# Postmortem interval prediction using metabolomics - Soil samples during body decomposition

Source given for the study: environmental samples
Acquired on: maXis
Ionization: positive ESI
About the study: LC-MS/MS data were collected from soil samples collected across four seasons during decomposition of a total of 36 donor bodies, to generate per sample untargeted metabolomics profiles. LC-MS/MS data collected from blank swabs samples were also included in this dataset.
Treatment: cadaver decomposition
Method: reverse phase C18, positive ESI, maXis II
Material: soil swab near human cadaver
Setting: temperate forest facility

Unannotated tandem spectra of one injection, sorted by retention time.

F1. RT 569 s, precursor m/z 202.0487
mz,RA
160.887,100

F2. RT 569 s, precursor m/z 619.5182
mz,RA
602.520,53
601.521,100
429.372,20
338.261,25
337.231,23
254.252,20
251.233,26
233.173,26
227.204,43
227.180,20

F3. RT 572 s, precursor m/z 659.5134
mz,RA
659.523,100
657.509,49
657.443,12
413.341,6
322.170,7
311.367,6
283.268,7
255.235,15
237.160,6
227.201,26

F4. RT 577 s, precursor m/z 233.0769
mz,RA
233.078,100
193.106,12
163.109,12
109.104,13

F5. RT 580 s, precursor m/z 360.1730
mz,RA
343.159,7
296.151,4
176.099,6
164.077,11
163.075,100
163.049,12
106.038,6

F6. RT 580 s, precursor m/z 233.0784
mz,RA
233.079,100
116.967,4

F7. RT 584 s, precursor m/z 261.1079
mz,RA
261.106,100
258.801,6
244.179,7

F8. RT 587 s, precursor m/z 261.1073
mz,RA
261.391,3
261.111,100
261.069,11
261.052,10

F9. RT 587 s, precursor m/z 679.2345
mz,RA
677.534,4
367.146,3
366.136,21
365.136,100
365.020,9
364.272,4
339.109,8
338.104,7
337.102,55
207.087,3

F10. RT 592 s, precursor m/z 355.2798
mz,RA
355.279,100
288.161,13
182.195,7

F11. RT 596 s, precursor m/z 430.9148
mz,RA
411.819,6
362.942,18
309.093,7
232.880,6
226.947,100
226.910,21
226.874,8
158.968,7
158.947,7
90.971,7

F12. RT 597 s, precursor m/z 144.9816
mz,RA
144.980,63
134.957,8
133.959,8
132.961,7
131.956,8
123.960,6
121.965,100
121.926,6
118.970,6
117.984,8
